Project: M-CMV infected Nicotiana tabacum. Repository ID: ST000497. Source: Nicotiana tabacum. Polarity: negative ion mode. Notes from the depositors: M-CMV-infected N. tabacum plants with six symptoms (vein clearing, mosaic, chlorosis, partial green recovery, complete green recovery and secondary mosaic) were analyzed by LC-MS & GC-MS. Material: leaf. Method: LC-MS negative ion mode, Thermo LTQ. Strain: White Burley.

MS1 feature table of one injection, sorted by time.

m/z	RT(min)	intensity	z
302.1	0.62	7.8e3	-
201.0	0.62	7.8e3	-
184.0	0.62	7.8e3	-
233.0	0.62	7.5e3	-
324.9	0.62	7.1e3	-
304.0	0.62	6.8e3	-
342.9	0.62	6.7e3	-
315.0	0.62	6.6e3	-
268.9	0.62	6.5e3	-
170.1	0.62	6.5e3	-
346.0	0.62	6.4e3	-
97.0	0.63	8.3e5	1
98.9	0.63	2.7e5	1
81.0	0.63	4.5e4	-
110.9	0.63	1.7e4	-
170.9	0.63	1.7e4	-
93.0	0.63	1.3e4	-
83.0	0.63	1.2e4	-
227.0	0.63	1.0e4	-
113.0	0.63	9.8e3	-
154.8	0.63	7.8e3	-
251.0	0.63	7.7e3	-
425.0	0.63	7.6e3	-
140.9	0.63	7.5e3	-
441.9	0.63	7.3e3	-
485.0	0.63	7.3e3	-
303.0	0.63	7.2e3	-
153.0	0.63	6.9e3	-
229.0	0.63	6.7e3	-
220.0	0.63	6.6e3	-
139.0	0.63	6.5e3	-
405.0	0.63	6.4e3	-
537.4	0.63	6.4e3	-
481.0	0.63	6.4e3	-
291.0	0.63	6.3e3	-
398.9	0.63	6.3e3	-
584.9	0.63	6.3e3	-
444.9	0.63	6.3e3	-
119.0	0.63	6.3e3	-
363.0	0.63	6.1e3	-
456.8	0.63	6.0e3	-
550.9	0.63	5.9e3	-
368.9	0.63	5.9e3	-
685.9	0.63	5.9e3	-
136.9	0.63	1.7e4	-
109.0	0.63	1.2e4	-
197.9	0.63	1.1e4	-
247.0	0.63	8.4e3	-
183.0	0.63	6.4e3	-
310.9	0.63	6.3e3	-
308.9	0.63	5.8e3	-
124.9	0.64	2.5e5	-
135.9	0.64	6.7e4	-
210.0	0.64	4.9e4	1
137.9	0.64	3.0e4	-
236.9	0.64	2.6e4	-
235.9	0.64	2.3e4	-
108.0	0.64	2.0e4	-
336.8	0.64	1.5e4	-
238.9	0.64	1.4e4	-
234.8	0.64	1.2e4	-
309.8	0.64	8.8e3	-
120.0	0.64	8.3e3	-
410.8	0.64	8.0e3	-
237.9	0.64	7.6e3	-
538.0	0.64	6.3e3	-
739.9	0.64	6.2e3	1
733.8	0.64	6.0e3	-
162.9	0.65	3.8e5	1
263.8	0.65	7.3e4	1
262.9	0.65	5.6e4	-
131.0	0.65	2.8e4	-
363.7	0.65	2.6e4	-
438.7	0.65	1.4e4	1
337.9	0.65	1.2e4	-
367.0	0.65	1.1e4	-
467.8	0.65	1.0e4	1
568.7	0.65	9.6e3	-
502.9	0.65	9.5e3	-
440.8	0.65	9.0e3	-
768.6	0.65	8.8e3	1
501.8	0.65	8.8e3	-
640.7	0.65	7.2e3	1
298.9	0.65	7.0e3	-
339.9	0.65	6.7e3	-
600.4	0.65	6.5e3	-
338.8	0.65	6.4e3	-
669.7	0.65	6.0e3	-
804.1	0.65	5.9e3	-
679.8	0.65	5.8e3	-
161.9	0.65	1.6e5	-
261.9	0.65	3.8e4	-
364.8	0.65	3.5e4	-
260.9	0.65	3.2e4	-
465.8	0.65	3.0e4	1
362.8	0.65	2.7e4	-
566.6	0.65	2.2e4	1
360.8	0.65	1.2e4	-
565.6	0.65	1.2e4	-
400.7	0.65	9.0e3	-
602.6	0.65	9.0e3	-
603.7	0.65	8.9e3	-
399.8	0.65	8.8e3	-
869.5	0.65	8.7e3	1
666.6	0.65	8.0e3	-
970.5	0.65	7.2e3	-
401.8	0.65	6.9e3	-
767.5	0.65	6.6e3	-
246.0	0.65	6.5e3	-
152.1	0.65	6.0e3	-
703.7	0.65	6.0e3	-
123.9	0.66	6.7e5	-
126.0	0.66	1.1e4	-
688.9	0.66	7.5e3	-
249.0	0.67	1.8e5	1
248.1	0.67	3.5e4	-
286.9	0.67	2.6e4	1
145.0	0.67	2.5e4	-
267.9	0.67	1.9e4	1
510.9	0.67	1.5e4	1
323.9	0.67	8.4e3	-
387.0	0.67	7.6e3	-
447.1	0.67	6.9e3	-
611.1	0.67	6.7e3	-
448.2	0.67	6.2e3	-
97.0	0.68	3.1e5	-
185.3	0.68	1.8e5	-
222.1	0.68	1.1e5	-
191.0	0.68	9.7e4	1
411.1	0.68	5.5e4	1
372.4	0.68	4.9e4	-
224.1	0.68	4.2e4	-
285.9	0.68	3.8e4	-
410.2	0.68	2.9e4	-
232.1	0.68	2.8e4	1
184.3	0.68	2.7e4	-
221.2	0.68	2.1e4	-
433.1	0.68	1.3e4	-
118.1	0.68	1.3e4	-
332.2	0.68	1.2e4	-
104.0	0.68	1.1e4	-
636.1	0.68	1.0e4	1
370.2	0.68	1.0e4	-
102.1	0.68	9.9e3	-
449.1	0.68	8.9e3	-
409.1	0.68	8.2e3	-
434.0	0.68	7.2e3	-
231.0	0.68	6.8e3	-
377.8	0.68	6.2e3	-
186.1	0.68	7.4e5	1
373.2	0.68	1.2e5	1
99.0	0.68	9.6e4	-
366.1	0.68	5.5e4	-
105.0	0.68	2.6e4	1
404.1	0.68	2.4e4	-
167.1	0.68	2.1e4	-
395.2	0.68	1.6e4	1
168.2	0.68	1.3e4	-
371.2	0.68	1.2e4	-
230.0	0.68	1.1e4	-
285.0	0.68	1.0e4	-
122.1	0.68	9.4e3	-
166.2	0.68	9.2e3	-
83.0	0.68	8.5e3	-
117.1	0.68	8.2e3	-
394.2	0.68	8.0e3	-
217.1	0.68	8.0e3	-
270.0	0.68	7.9e3	-
598.2	0.68	7.3e3	1
359.0	0.68	7.0e3	-
426.0	0.68	6.3e3	-
435.0	0.68	6.2e3	-
148.2	0.68	6.0e3	-
403.1	0.68	6.0e3	-
179.0	0.69	2.8e5	1
133.0	0.69	4.6e4	-
215.1	0.69	2.6e4	-
226.0	0.69	1.5e4	-
151.1	0.69	1.1e4	-
341.1	0.69	1.0e4	-
81.0	0.69	9.2e3	-
397.0	0.69	7.3e3	-
242.1	0.70	3.6e4	1
278.9	0.70	1.5e4	-
225.1	0.70	1.3e4	-
121.0	0.70	1.2e4	-
164.1	0.70	1.2e4	-
129.0	0.70	9.9e3	-
87.0	0.71	4.6e4	-
207.9	0.71	2.6e4	-
88.1	0.71	7.5e3	-
364.1	0.71	2.0e4	-
128.1	0.71	6.7e3	-
149.1	0.72	1.8e4	-
103.0	0.72	8.9e3	-
368.1	0.72	7.9e3	-
134.9	0.73	9.1e4	-
91.0	0.73	3.8e4	-
137.0	0.73	1.1e4	-
200.9	0.73	9.7e3	-
